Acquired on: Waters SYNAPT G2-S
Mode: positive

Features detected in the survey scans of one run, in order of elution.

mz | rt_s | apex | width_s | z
170.082 | 120 | 4.2e3 | 3 | -
244.100 | 120 | 3.1e3 | 3 | -
342.192 | 120 | 2.2e3 | 6 | -
296.159 | 120 | 1.8e3 | 3 | -
275.091 | 120 | 1.6e3 | 10 | -
177.102 | 120 | 1.3e3 | 5 | -
193.159 | 120 | 5.9e2 | 11 | -
156.066 | 120 | 4.5e2 | 10 | -
303.155 | 121 | 4.0e3 | 3 | -
131.049 | 121 | 3.8e3 | 4 | -
123.117 | 121 | 3.6e3 | 3 | -
192.066 | 121 | 2.6e3 | 3 | -
196.097 | 121 | 2.5e3 | 3 | -
303.137 | 121 | 1.7e3 | 5 | -
103.055 | 121 | 1.3e3 | 6 | -
427.193 | 121 | 1.1e3 | 7 | -
153.054 | 121 | 1.1e3 | 6 | -
257.131 | 121 | 9.6e2 | 7 | -
195.077 | 121 | 9.3e2 | 6 | -
249.114 | 121 | 7.8e2 | 4 | -
205.123 | 121 | 7.3e2 | 6 | -
280.121 | 121 | 7.2e2 | 6 | -
243.065 | 121 | 3.8e2 | 9 | -
192.102 | 122 | 3.1e3 | 5 | -
236.091 | 122 | 1.7e3 | 8 | -
283.114 | 122 | 1.2e3 | 4 | -
206.081 | 122 | 1.1e3 | 5 | -
207.100 | 122 | 9.6e2 | 6 | -
139.076 | 122 | 8.2e2 | 6 | -
197.130 | 122 | 6.6e2 | 11 | -
360.192 | 122 | 5.1e2 | 11 | -
245.121 | 122 | 4.4e2 | 9 | -
301.122 | 122 | 3.7e2 | 8 | -
160.077 | 122 | 3.2e2 | 6 | -
126.091 | 123 | 4.3e3 | 4 | -
118.065 | 123 | 3.3e3 | 5 | -
148.112 | 123 | 1.2e3 | 8 | -
267.132 | 123 | 1.2e3 | 7 | -
152.107 | 123 | 1.1e3 | 5 | -
213.124 | 123 | 7.1e2 | 7 | -
245.128 | 123 | 6.8e2 | 6 | -
154.086 | 123 | 5.3e2 | 12 | -
171.117 | 123 | 5.1e2 | 17 | -
304.119 | 123 | 5.1e2 | 8 | -
217.122 | 123 | 5.1e2 | 30 | -
121.028 | 123 | 3.9e2 | 9 | -
111.080 | 123 | 3.3e2 | 6 | -
210.111 | 124 | 5.1e3 | 3 | -
242.139 | 124 | 4.2e3 | 4 | 1
594.369 | 124 | 2.5e3 | 4 | -
144.045 | 124 | 2.4e3 | 3 | -
267.121 | 124 | 2.3e3 | 9 | -
125.096 | 124 | 2.2e3 | 4 | -
137.096 | 124 | 2.0e3 | 5 | -
107.086 | 124 | 1.8e3 | 11 | -
135.081 | 124 | 1.6e3 | 5 | -
153.091 | 124 | 1.5e3 | 4 | -
264.121 | 124 | 1.5e3 | 4 | -
252.122 | 124 | 1.1e3 | 7 | -
214.144 | 124 | 5.2e2 | 10 | -
221.080 | 124 | 4.1e2 | 5 | -
128.049 | 125 | 5.3e3 | 4 | -
428.137 | 125 | 5.0e3 | 3 | -
194.081 | 125 | 4.8e3 | 3 | -
163.039 | 125 | 3.3e3 | 5 | -
123.044 | 125 | 3.2e3 | 4 | -
280.165 | 125 | 2.7e3 | 4 | -
193.086 | 125 | 1.8e3 | 5 | -
174.055 | 125 | 1.5e3 | 8 | -
451.123 | 125 | 1.5e3 | 9 | 1
260.149 | 125 | 1.5e3 | 4 | -
239.090 | 125 | 1.2e3 | 4 | -
125.060 | 125 | 8.6e2 | 6 | -
241.105 | 125 | 5.8e2 | 15 | -
260.090 | 125 | 3.3e2 | 4 | -
209.117 | 126 | 5.5e3 | 4 | -
253.155 | 126 | 5.2e3 | 5 | -
182.118 | 126 | 5.2e3 | 6 | -
265.154 | 126 | 5.1e3 | 6 | -
274.107 | 126 | 4.8e3 | 5 | -
225.110 | 126 | 4.8e3 | 4 | -
191.107 | 126 | 3.9e3 | 4 | -
149.096 | 126 | 3.8e3 | 5 | -
329.153 | 126 | 3.6e3 | 4 | -
154.123 | 126 | 3.4e3 | 6 | -
249.110 | 126 | 2.8e3 | 4 | -
120.081 | 126 | 2.5e3 | 4 | -
135.044 | 126 | 1.9e3 | 4 | -
131.086 | 126 | 1.8e3 | 5 | -
167.107 | 126 | 1.4e3 | 8 | -
240.123 | 126 | 1.4e3 | 6 | -
288.126 | 126 | 1.3e3 | 4 | -
135.117 | 126 | 1.3e3 | 6 | -
105.070 | 126 | 9.7e2 | 13 | -
190.087 | 126 | 9.5e2 | 6 | -
244.117 | 126 | 8.7e2 | 8 | -
266.102 | 126 | 6.2e2 | 11 | -
221.118 | 126 | 5.5e2 | 34 | -
649.139 | 126 | 5.3e2 | 7 | -
279.086 | 126 | 5.1e2 | 6 | -
